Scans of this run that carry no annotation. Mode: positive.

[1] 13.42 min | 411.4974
# Product m/z	int
171.0946	6.8
173.1141	11.1
191.1100	7.9
199.1614	8.1
213.1104	9.7
227.2375	8.9
242.0893	6.9
251.1287	9.0
265.2015	6.8
267.1693	29.9
268.1646	35.9
269.1642	24.8
285.2062	11.6
287.1872	7.5
295.2178	8.4
296.1868	7.2
341.2206	7.5
354.2737	8.7
392.2796	100.0
393.3025	49.2
394.2560	19.1
395.2469	12.5

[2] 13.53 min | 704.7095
# Product m/z	int
232.1387	7.4
233.1235	2.8
250.1345	2.6
350.2022	66.3
351.2217	14.8
352.1695	3.9
368.1973	10.4
369.2226	4.4
477.2710	21.4
478.3060	5.4
577.2699	100.0
578.2485	34.7
579.3159	8.8

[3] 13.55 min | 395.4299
# Product m/z	int
185.1316	5.1
237.1312	4.0
241.1705	4.8
251.1681	25.2
252.1438	5.7
253.1848	9.4
268.2054	5.1
269.1876	42.8
271.2037	16.3
283.2451	8.7
293.2048	30.7
294.2451	7.7
297.1861	6.3
307.2599	24.3
308.2159	4.5
311.2325	100.0
312.2426	28.1
325.1999	18.7
326.2939	4.2
335.2685	7.7
377.3000	84.9
378.2675	24.3

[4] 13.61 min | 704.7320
# Product m/z	int
232.1367	11.4
250.0899	2.2
350.2024	60.6
351.1667	16.9
368.2111	10.0
477.2437	18.1
478.2625	6.2
577.2821	100.0
578.2622	30.9
579.3324	5.9

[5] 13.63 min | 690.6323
# Product m/z	int
218.1455	3.5
232.1498	9.0
250.2012	3.5
309.2580	2.8
336.2005	34.4
337.1887	5.5
350.1782	66.9
351.2007	21.6
352.1842	3.4
354.1533	6.3
368.2106	6.4
463.3005	26.5
464.2542	8.0
477.2470	11.4
478.2517	4.9
563.2721	100.0
564.2422	36.0
565.2893	5.9
577.2755	55.3
578.2643	20.9
579.2804	4.1
670.6747	2.7

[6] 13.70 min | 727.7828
# Product m/z	int
210.1405	19.2
228.1373	6.2
455.1766	4.2
473.2294	2.3
555.2670	4.8
556.3307	2.1
654.2780	2.3
655.3043	2.1
682.3500	100.0
683.3084	33.7
684.3220	5.4
710.1854	2.4
710.4453	5.3

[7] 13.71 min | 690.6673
# Product m/z	int
232.0899	7.4
250.1150	3.5
336.1622	26.2
337.1750	12.1
350.1716	53.9
351.1902	19.8
352.2038	6.8
354.2067	3.7
368.1815	9.1
463.2715	23.6
464.2468	7.4
477.2923	8.5
478.2993	3.2
563.2574	100.0
564.2631	33.5
565.3014	3.7
577.2703	53.4
578.2563	16.9
579.2312	2.6

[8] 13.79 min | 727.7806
# Product m/z	int
210.1285	16.1
228.1515	8.7
455.2613	2.1
473.2564	2.9
555.3037	2.8
682.3640	100.0
683.3009	37.7
684.3640	7.0
710.3717	17.2
711.3768	6.7

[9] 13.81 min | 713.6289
# Product m/z	int
210.1522	14.5
211.1614	2.7
224.1499	4.8
228.1135	4.7
441.2302	3.1
541.3094	2.8
640.3394	2.2
667.7776	3.3
668.3616	100.0
669.3123	34.3
696.3651	5.5
697.3330	2.9
708.4561	12.1
708.9241	6.2
709.4357	2.4

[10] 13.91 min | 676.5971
# Product m/z	int
218.1748	9.1
232.1137	7.8
236.1364	2.9
336.1954	59.5
337.1814	12.7
350.1898	27.6
351.1912	8.2
352.2184	2.4
354.1761	5.2
368.1862	4.6
449.2441	13.1
450.2129	3.3
463.2538	25.9
464.2545	7.4
477.2251	2.8
549.2715	52.9
550.1985	10.5
551.2297	2.4
563.2688	100.0
564.2584	30.9
565.2593	6.8
657.4030	2.2

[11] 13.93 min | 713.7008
# Product m/z	int
210.1490	11.8
211.1986	3.1
214.1772	2.5
228.1539	5.2
541.2571	3.4
668.3573	100.0
669.2987	30.5

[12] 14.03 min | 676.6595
# Product m/z	int
218.1280	7.9
232.1863	3.5
236.1212	3.4
322.1727	2.0
336.1663	70.7
337.1414	11.8
350.2144	34.5
351.2117	10.6
354.1973	6.0
368.2207	5.2
449.2756	13.0
450.2289	5.0
463.2524	29.6
464.2512	10.7
481.2435	2.6
549.2615	61.1
550.2374	17.8
551.2057	2.5
563.2721	100.0
564.2625	37.1
565.2220	8.2
674.4255	2.0

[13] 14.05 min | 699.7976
# Product m/z	int
196.1507	5.2
210.1913	9.7
441.3175	4.2
654.3582	100.0
655.3199	37.1
680.5939	4.4
681.5121	2.6
681.7936	3.3
682.3663	97.4
683.3480	26.9
694.5707	3.5

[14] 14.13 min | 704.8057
# Product m/z	int
232.1781	9.4
250.1257	2.9
350.1856	68.6
351.1911	19.6
352.1706	4.0
368.1979	9.5
369.2204	2.4
477.2603	23.4
478.2390	7.3
577.2698	100.0
578.2929	37.9
579.2826	6.6

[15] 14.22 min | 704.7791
# Product m/z	int
232.1194	8.0
250.1776	2.9
350.1714	56.2
351.1746	16.7
352.1803	2.2
368.1856	7.6
477.2777	19.0
478.2492	6.9
577.2803	100.0
578.2471	36.7
579.3077	7.9

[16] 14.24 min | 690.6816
# Product m/z	int
218.1285	3.5
232.0872	10.0
250.1443	2.5
336.1557	28.7
337.1367	6.4
350.1990	66.7
351.2133	18.4
352.1770	4.2
354.1624	3.1
368.2020	7.6
463.2338	23.5
464.2600	9.2
477.2726	12.8
478.2073	3.2
481.2217	3.6
563.2731	100.0
564.2725	36.8
565.2711	6.6
577.2771	45.2
578.2916	17.2
579.1545	2.8
652.5103	2.7

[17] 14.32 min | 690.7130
# Product m/z	int
218.1075	4.3
232.2292	8.7
250.1441	2.6
336.1890	24.2
337.1738	5.8
350.2117	68.3
351.1888	17.3
352.2335	3.0
354.1406	3.3
368.2261	8.2
369.1719	2.3
463.2928	24.2
464.2402	5.7
477.2704	7.7
478.2979	3.9
481.1905	2.0
563.2722	100.0
564.2549	36.8
565.2964	6.7
577.2349	47.4
578.2621	14.3
579.2725	4.4

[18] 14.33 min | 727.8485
# Product m/z	int
210.1437	19.6
228.1742	7.9
455.2583	3.3
473.1855	2.5
555.3073	3.9
654.2767	3.3
681.7997	2.7
682.3580	100.0
683.3032	32.1
684.3513	7.0
711.5024	2.1

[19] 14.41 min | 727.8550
# Product m/z	int
210.1634	20.1
228.1694	8.9
455.3518	2.3
473.3045	3.5
555.3179	5.4
682.3854	100.0
683.3067	38.7
684.2928	5.6

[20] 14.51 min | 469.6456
# Product m/z	int
212.9595	5.1
227.1302	7.6
246.8374	5.3
253.0531	4.9
270.2323	100.0
271.1010	6.9
271.3063	8.8
288.2355	7.7
294.1469	4.6
312.3550	15.4
333.1158	7.7
337.2721	5.8
339.1078	14.6
342.2983	8.6
373.4281	6.9
398.3442	5.0
405.2408	9.9
412.3342	9.4
418.2407	10.3
434.7719	4.9
448.2154	5.2
451.3537	9.6

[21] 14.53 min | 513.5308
# Product m/z	int
256.3013	100.0
257.0541	22.9
284.2115	22.6
302.3031	27.3
311.3747	22.1
325.2095	19.3
327.1889	28.1
355.2095	19.2
397.0845	21.9
399.1480	19.5
402.0846	32.9
444.2700	34.2
458.1701	34.5
459.3682	23.5
467.0410	24.6
471.9136	18.8
472.0890	18.8
493.5313	25.2
495.2161	32.4
495.3600	23.7
496.0119	22.9
511.4713	18.8

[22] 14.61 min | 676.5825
# Product m/z	int
218.1337	7.9
219.1358	2.4
232.2142	4.4
336.1546	59.3
337.1531	13.5
350.1968	34.5
351.1790	7.1
354.1786	8.0
368.1740	3.7
449.2571	12.2
450.1678	4.6
463.2720	22.9
464.2893	10.3
481.2519	2.4
549.2519	43.6
550.2693	16.5
551.2632	3.2
563.2975	100.0
564.2722	30.0
565.2631	6.2
632.3967	2.9
673.4726	4.5

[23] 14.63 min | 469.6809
# Product m/z	int
176.0747	50.2
227.1703	50.9
270.1813	63.9
271.2017	63.6
283.1996	90.1
284.1777	87.9
291.2073	69.8
328.2775	95.6
339.1741	53.4
355.2434	85.4
378.3399	50.7
381.1469	72.9
392.7418	52.7
393.1855	49.2
424.2721	53.5
425.2435	100.0
427.2405	70.1
427.8361	49.1
437.4907	51.1
450.3712	49.7
451.4535	67.4
453.2455	83.1

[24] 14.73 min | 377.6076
# Product m/z	int
129.1259	8.1
135.1536	7.1
142.1198	14.1
155.1086	7.1
157.1546	59.6
158.0938	6.5
159.1354	99.0
160.1607	17.2
171.1386	100.0
172.1511	11.2
185.1659	14.5
197.1297	32.8
199.1492	7.5
209.1259	7.5
211.1191	8.0
223.1084	8.7
225.1578	7.6
237.1585	5.8
251.1528	17.3
253.2003	36.8
254.1567	6.3
279.1908	5.5

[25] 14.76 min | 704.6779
# Product m/z	int
232.1726	10.7
250.1677	3.5
350.2090	69.0
351.2173	17.7
368.2019	9.2
477.3080	23.0
478.3091	7.7
577.2943	100.0
578.2770	38.2
579.2686	10.5

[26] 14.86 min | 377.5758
# Product m/z	int
129.0969	11.9
157.0994	73.4
159.1300	100.0
171.1196	97.9
172.1050	14.6
183.1950	17.4
185.1339	26.9
197.1113	55.7
209.0747	22.2
211.1100	20.8
223.1927	14.9
227.1503	17.2
250.1646	11.8
251.1798	91.3
252.1817	19.1
253.1974	60.1
254.1798	14.0
279.2068	16.5
283.2485	22.5
293.1997	88.0
294.1912	25.0
307.1567	36.2

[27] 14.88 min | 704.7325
# Product m/z	int
232.1450	9.3
250.1060	3.8
350.1842	60.2
351.2027	13.3
368.1648	7.4
477.2487	20.9
478.2652	6.5
495.2724	2.7
577.2737	100.0
578.2828	41.8
579.2219	8.6
590.3859	2.1

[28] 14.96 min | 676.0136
# Product m/z	int
218.1470	10.4
232.1740	8.3
336.1836	73.3
337.1890	16.4
350.2027	41.1
351.2151	4.7
354.1727	6.9
368.2177	6.4
389.1700	3.4
449.2574	15.1
450.2787	3.4
463.2530	33.2
464.2922	8.4
541.3517	5.4
549.2377	50.1
550.2622	16.4
563.2622	100.0
564.2590	29.0
565.2625	4.9
655.3792	3.7
671.4351	7.6
673.5128	5.8

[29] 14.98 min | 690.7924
# Product m/z	int
218.1131	3.7
232.1272	10.0
250.0762	3.4
336.1790	26.8
337.1874	9.2
350.1808	58.1
351.1702	19.9
354.1155	4.3
368.1494	6.8
463.2623	20.3
464.2968	8.2
477.2486	12.9
478.2764	4.9
481.2213	3.1
563.2777	100.0
564.2783	36.8
565.2272	6.5
577.2701	49.4
578.2980	17.4
579.2389	5.2
646.4176	2.2
688.4969	4.2

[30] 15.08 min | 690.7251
# Product m/z	int
232.1404	8.5
336.1698	36.4
337.1257	10.4
350.1740	72.6
351.1803	17.6
352.1870	3.7
354.1997	5.8
368.1663	7.3
463.2390	28.9
464.2954	8.5
477.2827	16.0
478.2120	3.7
563.2935	100.0
564.2645	39.8
565.2709	4.7
577.2690	53.0
578.2526	20.7
579.3675	5.2
647.3363	5.0
685.3390	4.2
687.3638	4.2
688.4968	4.4

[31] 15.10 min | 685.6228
# Product m/z	int
196.1738	8.1
210.0939	46.4
211.1377	12.7
228.1276	25.2
455.3523	12.4
473.2352	9.3
547.1885	9.7
552.2313	7.5
614.2743	7.4
619.2348	10.1
638.5225	8.5
640.2483	78.0
641.2878	26.0
654.3782	8.7
668.3145	100.0
669.3002	44.9
675.3011	7.4
676.3843	30.5
677.3201	38.4
678.3741	19.5
679.3093	10.8
682.4312	8.4

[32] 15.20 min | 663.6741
# Product m/z	int
495.2917	15.6
496.2152	5.4
549.2721	3.0
551.3004	57.8
552.2955	22.7
553.2959	3.0
607.3091	100.0
608.2886	34.2
609.4268	3.0

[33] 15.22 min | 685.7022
# Product m/z	int
196.1083	8.0
210.1446	32.3
211.1134	5.8
228.1469	10.0
444.6894	5.7
455.3152	8.0
473.2964	8.2
555.2604	4.2
640.3445	76.6
641.3018	25.1
655.3646	7.7
666.3036	4.6
667.6599	6.2
668.3486	100.0
669.3477	36.8
676.3176	7.9
677.4481	11.1
678.2760	10.8
679.3844	10.5
681.2378	6.0
682.4056	5.9
683.3093	4.0

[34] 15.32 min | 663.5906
# Product m/z	int
336.1589	11.8
337.2294	2.5
449.2061	3.4
495.2472	12.1
496.2911	7.0
549.2646	13.2
550.2815	7.7
551.3010	59.4
552.3200	20.4
607.3264	100.0
608.2874	32.3
609.3914	2.4
661.4549	4.6

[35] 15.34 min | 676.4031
# Product m/z	int
218.0797	7.4
232.1425	3.3
236.0842	3.3
336.1852	63.3
337.1901	17.8
338.1935	3.7
350.1910	26.6
351.2121	8.1
354.1761	7.6
368.2308	6.3
419.2131	3.9
449.2469	12.4
450.1926	3.7
463.2556	28.5
464.2693	8.5
465.2491	3.7
541.2797	3.7
549.2861	58.1
550.2697	18.2
563.2732	100.0
564.2701	34.1
565.2227	3.6

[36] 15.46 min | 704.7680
# Product m/z	int
210.1222	2.4
232.1445	8.3
350.1950	67.3
351.1890	19.7
352.1990	2.9
368.2302	11.1
477.2390	21.2
478.2894	9.7
479.2287	2.1
495.2350	2.6
577.2661	100.0
578.2533	37.6
579.3170	7.3
590.3130	2.1

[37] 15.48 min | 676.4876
# Product m/z	int
218.1531	5.6
232.1731	4.3
336.1620	58.6
337.1863	16.6
338.1331	3.1
350.1863	30.0
351.1821	7.5
354.1559	7.0
368.1720	3.5
369.1182	2.4
419.1945	3.1
449.2552	14.5
463.2480	21.3
464.2463	5.0
465.2031	2.5
481.1986	2.5
541.3525	6.2
549.2742	51.7
550.2654	13.9
563.2520	100.0
564.2511	36.4
565.2373	6.3

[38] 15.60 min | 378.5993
# Product m/z	int
145.1812	15.7
157.1392	13.0
159.1162	20.1
171.1295	16.3
183.1356	12.3
185.1408	18.4
187.1845	11.2
197.1424	10.8
199.1719	16.8
213.1536	18.1
239.2070	15.5
251.1944	41.0
253.1876	60.7
269.2033	13.0
281.1958	11.0
283.2650	18.8
293.2067	100.0
294.2268	18.5
295.2303	41.4
297.2359	15.8
307.2043	23.2
309.2302	42.6

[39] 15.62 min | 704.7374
# Product m/z	int
232.1343	10.8
250.1855	4.0
337.3224	3.5
350.1973	65.1
351.2079	18.4
352.1726	3.8
368.1728	9.2
477.2996	25.7
478.2578	8.3
479.1918	2.1
495.3090	3.1
577.2872	100.0
578.2753	42.7
579.2620	8.8

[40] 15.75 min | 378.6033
# Product m/z	int
129.0482	12.5
157.2041	38.0
159.1018	66.7
171.0817	67.8
183.1312	14.2
195.1072	17.5
197.1704	23.0
199.1680	24.9
213.1358	25.8
223.1870	12.4
227.1392	24.0
251.1478	32.3
253.1506	71.4
269.1511	19.7
283.2373	12.3
293.1758	100.0
294.1385	27.0
295.1531	26.6
297.2445	27.9
307.2335	20.7
309.2668	40.3
321.1898	14.3

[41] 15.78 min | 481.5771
# Product m/z	int
213.2297	3.4
227.1970	3.3
239.1866	10.4
274.9286	4.0
283.1240	17.0
284.1157	3.8
325.1321	19.6
352.2108	3.9
355.2000	100.0
356.1969	28.1
357.2220	5.2
377.1856	3.4
434.3632	6.0
435.1788	8.4
436.2506	5.7
437.2208	4.9
448.3458	3.1
453.2439	9.5
454.0223	4.1
462.2902	3.5
464.4008	5.3
465.4090	9.5

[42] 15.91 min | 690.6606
# Product m/z	int
218.1029	3.5
232.1326	11.7
336.1895	33.5
337.1874	9.7
350.2050	71.5
351.1848	16.7
352.1987	4.2
354.1840	3.9
368.1971	6.8
463.2609	29.9
464.2403	7.3
477.2514	15.4
478.2639	4.6
563.2842	100.0
564.2833	33.2
565.2061	5.7
571.3742	16.3
572.3683	6.2
577.2578	60.2
578.2843	22.2
579.2692	4.5
646.4162	2.6

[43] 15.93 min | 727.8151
# Product m/z	int
210.1595	21.4
211.1313	3.7
228.1905	6.4
472.9104	2.3
555.2899	3.6
556.2609	2.7
654.3434	2.3
682.3583	100.0
683.3305	32.1
684.3513	5.9

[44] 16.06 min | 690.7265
# Product m/z	int
218.1109	4.9
232.1495	10.5
336.1455	35.0
337.0941	5.8
350.1987	79.3
351.1547	14.6
352.2115	4.2
354.1115	5.1
368.1365	12.9
463.2811	34.2
464.2457	8.0
477.2555	13.7
478.2271	4.8
479.2456	2.2
563.2791	100.0
564.2644	52.7
565.2643	8.2
571.3710	28.9
572.3517	8.1
577.2877	55.1
578.2874	23.5
579.3382	5.5

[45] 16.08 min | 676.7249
# Product m/z	int
218.1263	6.3
232.0654	4.7
236.0893	2.2
336.1499	47.5
337.1887	12.0
338.1682	2.2
350.1911	30.7
351.2416	6.0
354.1488	7.7
368.1790	2.9
421.1855	2.5
449.2248	10.4
450.2678	4.4
463.2673	19.8
464.2442	5.7
549.2405	49.5
550.2243	14.8
551.2292	3.1
563.2506	100.0
564.2492	30.5
565.2588	4.0
658.4108	2.3

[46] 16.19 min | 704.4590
# Product m/z	int
232.1072	9.7
233.1802	3.9
250.1401	4.8
263.1191	3.7
350.1851	73.1
351.1893	21.7
352.1678	3.1
368.1746	14.3
419.1496	10.9
420.2078	4.9
477.2690	26.2
478.2870	6.0
569.3708	16.6
570.3719	4.9
577.2716	100.0
578.2596	35.2
579.2525	6.4
685.3107	2.7

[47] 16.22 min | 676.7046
# Product m/z	int
218.1216	6.3
232.1106	3.0
236.1402	2.4
336.1749	61.2
337.1674	16.2
338.1320	2.8
350.2019	33.0
351.1941	6.9
354.1562	8.1
368.1685	3.2
449.2568	13.1
450.2067	3.5
451.2474	2.5
463.2182	25.0
464.2080	6.7
549.2453	48.6
550.2625	17.2
551.2008	4.9
563.2645	100.0
564.2638	36.4
565.2685	8.9
632.2870	2.8

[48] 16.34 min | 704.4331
# Product m/z	int
232.1153	12.4
250.0995	2.1
350.1954	77.2
351.1870	16.9
352.2618	2.0
368.1756	10.0
369.2034	2.8
477.2590	23.8
478.2467	7.6
577.2748	100.0
578.2465	37.4
579.2206	7.2
590.3140	2.7

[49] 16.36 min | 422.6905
# Product m/z	int
134.1521	25.3
135.1123	2.5
148.1306	10.4
162.1558	2.2
296.2533	6.3
297.3116	2.3
322.2699	6.8
323.2916	3.7
336.2654	100.0
337.2659	42.5
338.2577	6.5
350.2714	9.0
351.2352	9.0

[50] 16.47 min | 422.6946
# Product m/z	int
134.1363	13.8
148.1150	15.0
162.1425	3.4
195.0493	2.8
296.2827	4.3
322.2808	8.0
336.2473	100.0
337.2427	35.6
338.2171	6.8
350.3404	12.8
351.2775	8.0
364.2963	2.8
365.3195	2.7
377.1807	2.5

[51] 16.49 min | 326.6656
# Product m/z	int
114.0533	3.3
185.1904	5.0
186.2390	100.0
258.0218	3.2

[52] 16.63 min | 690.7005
# Product m/z	int
218.1359	4.0
232.1477	9.4
233.1290	2.6
250.1340	2.5
336.1580	30.8
337.1497	5.7
350.1621	65.4
351.1850	14.2
354.1325	3.6
368.2213	7.2
463.2773	20.9
464.2666	5.9
477.2801	9.7
482.2143	2.3
563.2913	100.0
564.2709	25.7
565.2880	6.8
571.3916	2.4
577.2803	45.3
578.2832	19.0
579.2383	4.1
686.6974	3.1

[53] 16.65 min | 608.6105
# Product m/z	int
227.1779	6.1
283.1784	4.5
284.9520	3.9
338.2095	4.1
376.2406	4.4
379.1257	6.1
410.2408	3.8
449.1783	4.4
527.4906	4.2
528.2429	4.2
561.2534	4.1
576.3398	4.1
577.6575	4.3
589.4161	4.9
590.8037	5.7
591.5355	4.1
592.4534	10.3
603.2758	11.0
603.5213	5.0
604.4507	17.4
605.4526	100.0
606.4302	84.7

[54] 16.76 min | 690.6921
# Product m/z	int
232.1479	10.0
233.1531	3.2
250.0962	2.1
336.1585	38.5
337.1758	8.7
350.2066	73.7
351.1768	19.0
352.1719	3.7
354.2267	6.5
368.2083	6.7
369.2480	2.1
463.2606	25.1
464.2699	8.9
477.2460	15.0
478.2634	4.9
563.2675	100.0
564.2654	44.7
565.3201	7.4
576.2952	2.1
577.2623	57.7
578.2708	20.2
579.2687	2.1

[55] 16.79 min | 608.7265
# Product m/z	int
237.0534	33.9
239.1667	18.9
257.0844	27.1
300.1468	17.0
354.4201	59.9
354.9581	98.0
406.2558	100.0
467.2093	20.4
522.2720	15.2
547.5468	22.9
549.3635	40.7
551.2362	25.4
552.0844	19.0
553.6470	36.9
563.2162	16.9
574.7729	26.0
576.3344	31.7
577.1813	17.1
589.2506	26.7
590.3015	35.1
591.1059	16.3
591.4360	36.9

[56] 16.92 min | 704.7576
# Product m/z	int
232.1345	7.5
250.0629	2.9
350.1884	60.4
351.2027	14.7
368.2278	7.0
369.2128	2.9
477.2593	26.2
478.3074	10.2
495.3121	2.6
577.2767	100.0
578.2405	37.5
579.2615	6.1

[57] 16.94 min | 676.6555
# Product m/z	int
218.1208	7.0
232.0996	3.0
336.1547	58.9
337.1841	15.0
341.3148	3.0
350.1680	30.5
351.1956	8.3
352.2463	3.4
354.1517	11.1
368.1711	7.5
449.2492	16.5
450.1974	3.9
463.2114	25.6
464.2393	7.8
465.3160	3.5
549.2399	52.2
550.2491	15.1
550.3484	2.8
563.2595	100.0
564.2543	40.3
565.3046	7.0
579.5101	6.1

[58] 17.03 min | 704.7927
# Product m/z	int
232.1586	9.3
233.1498	2.5
250.1976	2.8
350.2084	61.0
351.2091	15.8
352.2530	2.2
368.1903	8.5
369.2209	2.4
477.2663	19.2
478.2771	7.2
577.2972	100.0
578.2437	37.0
579.2668	12.0
646.3253	2.5
647.3073	2.2

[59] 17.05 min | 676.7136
# Product m/z	int
218.0771	5.4
232.1555	6.4
336.1541	66.4
337.1480	19.2
339.2451	2.7
350.1953	33.0
351.1551	7.9
354.1142	8.4
368.1282	3.6
435.2681	4.5
449.2686	16.6
450.3305	2.9
463.2684	25.3
464.2643	7.3
465.2838	2.9
549.2524	68.5
550.2482	18.7
551.2263	5.0
563.2432	100.0
564.2766	37.7
565.2153	7.2
580.5121	3.8

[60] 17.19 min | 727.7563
# Product m/z	int
210.1519	18.9
211.1205	2.9
228.1200	8.9
455.2992	4.7
473.3005	2.1
555.2877	3.8
654.3769	3.5
681.6370	2.5
682.3646	100.0
683.2996	34.1
684.3525	6.1

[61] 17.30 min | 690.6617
# Product m/z	int
210.1407	3.3
218.1512	3.7
232.1380	9.4
250.1842	3.0
336.1698	39.4
337.2183	10.3
350.1790	64.6
351.2067	17.2
352.2332	4.6
368.1786	8.6
463.2824	26.5
464.2685	8.1
477.2654	11.8
478.2809	5.0
481.3254	3.7
563.2845	100.0
564.2739	40.3
565.2469	6.1
577.2910	62.9
578.2631	22.2
579.2141	3.9
643.3729	2.4

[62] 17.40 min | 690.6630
# Product m/z	int
232.1443	9.7
250.0930	5.0
336.1183	35.7
337.1700	10.1
350.1782	59.1
351.1711	18.2
352.2288	3.6
354.1518	6.0
368.1679	8.9
463.2325	21.0
464.2407	5.9
477.2469	12.8
478.3005	3.8
481.2849	3.7
563.2651	100.0
564.2980	32.6
565.2867	5.6
577.2810	54.3
578.2697	21.6
579.1364	3.7
607.5581	3.1
686.3454	3.1

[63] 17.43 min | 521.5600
# Product m/z	int
165.0596	6.9
167.0366	7.0
177.1656	2.9
179.0985	3.5
189.0686	4.2
201.1389	15.0
203.1042	2.6
213.1720	3.9
217.1790	4.0
231.1980	2.7
245.1289	2.8
303.0966	3.5
337.2144	6.4
339.1395	3.0
367.2206	100.0
368.2065	30.6
369.2032	4.4
385.2046	29.4
386.1943	7.7
435.1715	3.1
503.1825	35.2
504.2641	13.9

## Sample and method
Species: Fungi
MS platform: amaZon X
Preparation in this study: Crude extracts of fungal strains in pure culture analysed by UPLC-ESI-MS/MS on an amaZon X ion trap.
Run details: setting: root endosphere isolate; material: crude extract of pure fungal culture; method: UPLC-ESI-MS/MS, amaZon X
Dataset: Metabolomics-based chemotaxonomy of root endophytic fungi - UPLC-ESI-MS/MS dataset
Accession: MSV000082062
